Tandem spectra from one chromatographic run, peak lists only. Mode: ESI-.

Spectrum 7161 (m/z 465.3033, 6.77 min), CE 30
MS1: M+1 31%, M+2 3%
mz <- c(465.303, 96.960)
intensity <- c(100, 7)

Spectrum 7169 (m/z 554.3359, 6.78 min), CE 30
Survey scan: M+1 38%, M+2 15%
mz <- c(61.988, 494.362, 298.275, 310.275, 255.231, 267.233, 327.231, 518.491, 283.243, 296.259, 508.473, 254.250, 327.274, 427.690, 162.840, 280.263, 225.223)
intensity <- c(100, 38, 33, 23, 18, 15, 14, 12, 8, 7, 6, 5, 5, 4, 4, 4, 4)

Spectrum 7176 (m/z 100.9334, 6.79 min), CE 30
mz <- c(100.933, 99.926)
intensity <- c(100, 1)

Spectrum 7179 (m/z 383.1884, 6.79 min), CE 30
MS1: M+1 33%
mz <- c(383.188, 116.928, 339.199, 100.933, 84.939, 321.188, 99.926, 365.180, 337.348)
intensity <- c(100, 36, 15, 9, 7, 4, 3, 2, 2)

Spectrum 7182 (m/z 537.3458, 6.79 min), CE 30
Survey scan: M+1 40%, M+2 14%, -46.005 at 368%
mz <- c(435.261, 351.254, 281.052, 217.091, 80.965, 213.095, 434.262, 471.333, 100.934, 129.128, 415.200, 279.762, 116.928, 223.930, 508.970)
intensity <- c(100, 41, 35, 35, 30, 30, 29, 23, 20, 13, 9, 9, 9, 9, 8)

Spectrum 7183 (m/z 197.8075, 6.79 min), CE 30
mz <- c(197.808, 162.839, 160.842)
intensity <- c(100, 67, 21)

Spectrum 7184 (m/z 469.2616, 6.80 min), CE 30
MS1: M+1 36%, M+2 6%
mz <- c(100.933, 241.217)
intensity <- c(100, 3)

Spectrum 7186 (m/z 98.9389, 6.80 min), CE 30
mz <- c(98.939, 97.931)
intensity <- c(100, 1)

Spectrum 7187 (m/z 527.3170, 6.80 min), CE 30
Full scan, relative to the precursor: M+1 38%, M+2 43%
mz <- c(433.262, 100.933, 527.314, 434.264)
intensity <- c(100, 8, 6, 4)

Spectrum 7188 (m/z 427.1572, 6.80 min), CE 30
mz <- c(100.933, 164.071, 99.926, 116.928, 291.162, 337.167, 409.366, 91.055, 347.368, 165.075, 147.045, 289.146, 427.160, 75.009, 97.931, 84.939, 278.248, 391.140)
intensity <- c(100, 27, 16, 10, 7, 6, 6, 5, 5, 4, 3, 3, 3, 3, 2, 2, 2, 2)

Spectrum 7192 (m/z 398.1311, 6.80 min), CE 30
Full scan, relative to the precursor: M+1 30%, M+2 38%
mz <- c(118.899, 398.131, 362.154, 351.362, 103.913, 119.907, 135.903, 99.926, 352.365, 267.123, 223.133, 318.164, 344.143, 100.934, 83.931, 362.212, 363.160, 161.918, 268.125, 224.137)
intensity <- c(100, 88, 72, 41, 41, 19, 15, 12, 11, 8, 5, 4, 3, 3, 3, 3, 3, 2, 2, 2)

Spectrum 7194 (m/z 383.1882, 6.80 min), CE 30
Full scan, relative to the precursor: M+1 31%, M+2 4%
mz <- c(116.928, 340.201, 117.928, 100.933, 322.190, 84.938, 101.933, 383.188, 366.180, 85.939, 99.925, 337.348, 339.195, 100.925, 338.346, 312.204, 341.195, 118.925)
intensity <- c(100, 57, 51, 29, 20, 18, 12, 12, 12, 10, 8, 8, 4, 4, 4, 3, 2, 2)

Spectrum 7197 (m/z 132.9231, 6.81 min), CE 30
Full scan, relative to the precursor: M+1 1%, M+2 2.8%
mz <- c(115.920, 132.923, 100.933, 116.920)
intensity <- c(100, 44, 22, 4)

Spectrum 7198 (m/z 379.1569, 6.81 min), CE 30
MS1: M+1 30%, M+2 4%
mz <- c(117.928, 118.926, 116.928, 363.148, 337.168, 99.926, 319.158, 101.924, 100.925, 345.138, 102.931, 100.933, 84.938, 101.933, 86.937, 114.934, 85.939, 324.088, 336.169, 318.160, 335.161, 317.153)
intensity <- c(100, 99, 97, 71, 63, 51, 50, 50, 46, 40, 39, 35, 28, 27, 25, 20, 18, 9, 8, 7, 6, 6)

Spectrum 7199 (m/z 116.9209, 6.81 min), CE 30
mz <- c(99.926)
intensity <- c(100)

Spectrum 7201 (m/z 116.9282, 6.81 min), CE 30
mz <- c(116.928, 99.926)
intensity <- c(100, 1)

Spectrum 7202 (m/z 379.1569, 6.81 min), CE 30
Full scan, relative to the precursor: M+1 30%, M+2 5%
mz <- c(116.928, 117.928, 99.926, 362.149, 100.933, 336.169, 318.159, 84.939, 100.926, 344.138, 101.934, 85.939, 379.157, 323.091, 335.168, 317.157)
intensity <- c(100, 51, 46, 35, 33, 32, 27, 24, 23, 22, 18, 11, 10, 4, 3, 3)

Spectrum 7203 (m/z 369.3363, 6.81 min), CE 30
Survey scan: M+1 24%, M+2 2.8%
mz <- c(369.336, 323.331)
intensity <- c(100, 12)

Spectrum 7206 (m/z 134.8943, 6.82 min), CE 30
mz <- c(134.894, 117.918)
intensity <- c(100, 1)

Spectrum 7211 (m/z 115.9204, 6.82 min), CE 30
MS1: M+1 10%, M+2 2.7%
mz <- c(115.920, 99.926)
intensity <- c(100, 3)

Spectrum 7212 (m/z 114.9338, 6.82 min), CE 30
mz <- c(114.934, 99.926, 97.931)
intensity <- c(100, 6, 1)

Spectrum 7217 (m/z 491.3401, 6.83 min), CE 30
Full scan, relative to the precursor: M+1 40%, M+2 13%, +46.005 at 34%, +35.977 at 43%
mz <- c(435.261, 434.264, 436.262)
intensity <- c(100, 19, 3)

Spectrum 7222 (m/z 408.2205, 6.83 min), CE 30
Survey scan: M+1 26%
mz <- c(408.220, 369.336, 370.339, 364.170, 101.941, 152.995, 79.957, 344.142, 371.342, 346.159)
intensity <- c(100, 4, 3, 1, 1, 1, 1, 1, 1, 1)

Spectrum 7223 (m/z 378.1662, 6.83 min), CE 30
mz <- c(116.928, 99.925, 100.933, 361.146, 335.167, 84.938, 317.157, 343.136, 378.166, 114.934, 97.931, 98.939, 322.088, 229.017, 116.072, 360.156, 82.944)
intensity <- c(100, 49, 35, 27, 25, 22, 21, 15, 14, 8, 4, 3, 3, 2, 2, 2, 2)

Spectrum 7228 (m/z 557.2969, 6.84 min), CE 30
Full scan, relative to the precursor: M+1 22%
mz <- c(80.965, 112.937, 475.325, 557.298, 477.339)
intensity <- c(100, 15, 9, 9, 8)

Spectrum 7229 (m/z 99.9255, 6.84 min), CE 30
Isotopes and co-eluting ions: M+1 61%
mz <- c(99.926, 83.931)
intensity <- c(100, 2)

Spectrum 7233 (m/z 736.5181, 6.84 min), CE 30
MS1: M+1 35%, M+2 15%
mz <- c(736.516, 116.928, 279.232)
intensity <- c(100, 1, 1)

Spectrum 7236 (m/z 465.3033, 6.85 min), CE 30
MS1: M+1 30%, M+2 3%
mz <- c(465.303, 96.960)
intensity <- c(100, 8)

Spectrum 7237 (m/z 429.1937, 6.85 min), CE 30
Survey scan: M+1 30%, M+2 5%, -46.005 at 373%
mz <- c(100.933, 172.954, 116.928, 154.944, 381.173)
intensity <- c(100, 8, 4, 3, 2)

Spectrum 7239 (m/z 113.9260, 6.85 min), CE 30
mz <- c(113.926, 97.931, 44.998)
intensity <- c(100, 3, 1)

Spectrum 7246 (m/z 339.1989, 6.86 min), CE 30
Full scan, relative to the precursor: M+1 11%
mz <- c(339.198, 163.112)
intensity <- c(100, 1)

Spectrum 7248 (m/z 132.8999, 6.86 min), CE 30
mz <- c(115.920, 100.933, 132.900, 116.920)
intensity <- c(100, 23, 15, 3)

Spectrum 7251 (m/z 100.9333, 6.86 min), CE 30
mz <- c(100.933, 99.926)
intensity <- c(100, 1)

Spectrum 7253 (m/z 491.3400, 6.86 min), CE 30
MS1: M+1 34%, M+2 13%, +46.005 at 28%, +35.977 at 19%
mz <- c(435.261, 434.264, 436.263)
intensity <- c(100, 23, 3)

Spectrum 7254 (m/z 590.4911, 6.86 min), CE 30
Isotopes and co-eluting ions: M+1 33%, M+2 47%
mz <- c(517.192, 534.195, 573.255, 116.929, 554.512, 275.041, 255.233, 510.384, 519.201, 99.925, 355.259)
intensity <- c(100, 83, 81, 28, 18, 18, 15, 14, 10, 10, 9)

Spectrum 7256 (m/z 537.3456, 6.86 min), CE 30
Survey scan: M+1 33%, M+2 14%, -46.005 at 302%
mz <- c(433.262, 280.264, 100.933, 434.261, 144.923, 281.268, 309.279, 237.222, 140.011, 340.328, 80.965, 116.928, 455.316, 127.924)
intensity <- c(100, 9, 8, 6, 4, 4, 3, 3, 3, 3, 2, 2, 2, 2)

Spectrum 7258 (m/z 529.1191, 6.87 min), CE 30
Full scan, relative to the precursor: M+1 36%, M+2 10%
mz <- c(200.858, 433.263, 434.264, 201.859, 435.261, 116.928)
intensity <- c(100, 5, 4, 3, 3, 3)

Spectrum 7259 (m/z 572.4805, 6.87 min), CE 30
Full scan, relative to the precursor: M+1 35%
mz <- c(80.965, 297.279, 112.937, 529.259, 493.332, 100.933, 522.348, 170.965, 447.347, 194.213, 88.995)
intensity <- c(100, 54, 35, 22, 17, 16, 16, 15, 14, 13, 12)

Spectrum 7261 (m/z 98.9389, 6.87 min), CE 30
mz <- c(98.939, 97.931)
intensity <- c(100, 1)

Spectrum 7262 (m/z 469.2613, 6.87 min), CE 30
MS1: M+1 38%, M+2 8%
mz <- c(100.933)
intensity <- c(100)

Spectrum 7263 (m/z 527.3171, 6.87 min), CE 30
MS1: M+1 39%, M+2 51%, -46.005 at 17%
mz <- c(433.262, 198.864, 100.933, 527.317, 437.650, 433.338, 116.928, 199.864, 509.216, 434.264, 403.178, 101.933, 80.965, 152.995, 198.840, 453.389)
intensity <- c(100, 72, 24, 18, 6, 5, 4, 3, 3, 3, 3, 3, 3, 2, 2, 2)

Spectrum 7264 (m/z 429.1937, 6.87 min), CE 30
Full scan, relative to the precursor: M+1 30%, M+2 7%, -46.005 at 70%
mz <- c(100.933, 101.934, 102.931, 173.955, 172.954, 174.954, 116.928, 154.944, 117.929, 383.175, 339.182, 357.161, 118.926, 155.945)
intensity <- c(100, 74, 64, 8, 6, 6, 3, 3, 3, 3, 3, 3, 2, 2)

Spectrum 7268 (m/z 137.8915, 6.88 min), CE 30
mz <- c(137.891, 100.926)
intensity <- c(100, 1)

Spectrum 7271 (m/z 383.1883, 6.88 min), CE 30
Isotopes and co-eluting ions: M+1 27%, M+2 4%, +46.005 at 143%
mz <- c(383.188, 116.928, 339.198, 100.933, 84.939, 321.189, 99.925, 365.177)
intensity <- c(100, 34, 14, 9, 7, 6, 3, 2)

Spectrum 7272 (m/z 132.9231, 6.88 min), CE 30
mz <- c(115.920, 132.923, 100.933, 116.920)
intensity <- c(100, 42, 22, 3)

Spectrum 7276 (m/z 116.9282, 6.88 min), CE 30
mz <- c(116.928, 99.926)
intensity <- c(100, 2)

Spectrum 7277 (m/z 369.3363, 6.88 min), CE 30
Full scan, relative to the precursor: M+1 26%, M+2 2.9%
mz <- c(369.336, 323.331)
intensity <- c(100, 12)

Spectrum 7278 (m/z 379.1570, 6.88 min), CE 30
mz <- c(333.228, 379.157, 116.928, 275.150, 99.926, 100.933, 335.168, 84.939, 361.147)
intensity <- c(100, 21, 12, 9, 6, 4, 4, 3, 3)

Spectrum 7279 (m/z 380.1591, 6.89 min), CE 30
mz <- c(334.230, 333.228, 380.159, 276.151, 116.928, 275.150, 117.928, 336.170, 99.926, 100.934, 130.087, 362.149, 318.159, 101.934)
intensity <- c(100, 35, 23, 8, 8, 7, 5, 4, 4, 3, 2, 2, 2, 2)

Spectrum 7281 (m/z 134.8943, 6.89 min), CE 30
mz <- c(134.894, 134.868, 134.921, 134.916)
intensity <- c(100, 2, 1, 1)

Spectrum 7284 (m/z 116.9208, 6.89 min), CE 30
mz <- c(99.926)
intensity <- c(100)

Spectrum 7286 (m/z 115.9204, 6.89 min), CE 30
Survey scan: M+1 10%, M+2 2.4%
mz <- c(115.920, 99.926)
intensity <- c(100, 3)

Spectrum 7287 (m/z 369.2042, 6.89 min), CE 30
mz <- c(323.331)
intensity <- c(100)

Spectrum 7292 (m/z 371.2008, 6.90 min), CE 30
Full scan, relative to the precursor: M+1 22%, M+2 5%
mz <- c(324.335, 325.337, 100.934, 323.330, 134.895, 276.294)
intensity <- c(100, 20, 5, 5, 5, 4)

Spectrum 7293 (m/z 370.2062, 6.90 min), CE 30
mz <- c(323.331, 324.334, 370.211, 351.326)
intensity <- c(100, 36, 5, 3)

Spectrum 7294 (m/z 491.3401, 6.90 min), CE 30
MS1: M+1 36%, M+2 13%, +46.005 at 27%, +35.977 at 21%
mz <- c(435.261, 434.264, 436.262)
intensity <- c(100, 21, 3)

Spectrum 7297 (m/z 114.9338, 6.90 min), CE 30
mz <- c(114.934, 99.926, 97.931, 71.014, 41.999)
intensity <- c(100, 18, 2, 1, 1)

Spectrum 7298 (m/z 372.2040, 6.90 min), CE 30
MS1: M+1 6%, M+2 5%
mz <- c(325.337)
intensity <- c(100)

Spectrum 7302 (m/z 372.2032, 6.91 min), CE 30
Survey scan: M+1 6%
mz <- c(325.338, 101.885)
intensity <- c(100, 35)

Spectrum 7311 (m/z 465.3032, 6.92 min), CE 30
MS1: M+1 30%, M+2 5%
mz <- c(465.303, 96.960)
intensity <- c(100, 8)

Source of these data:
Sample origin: Mus musculus
Instrument: Thermo Orbitrap Exploris 120
Study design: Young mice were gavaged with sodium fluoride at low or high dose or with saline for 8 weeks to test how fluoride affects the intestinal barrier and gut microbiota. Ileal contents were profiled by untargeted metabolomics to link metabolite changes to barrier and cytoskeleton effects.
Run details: material: ileal contents; treatment: sodium fluoride (gavage); strain: C57BL/6J; extract: 80% methanol-water; dose: 12 mg/kg; time: 8 weeks
Project: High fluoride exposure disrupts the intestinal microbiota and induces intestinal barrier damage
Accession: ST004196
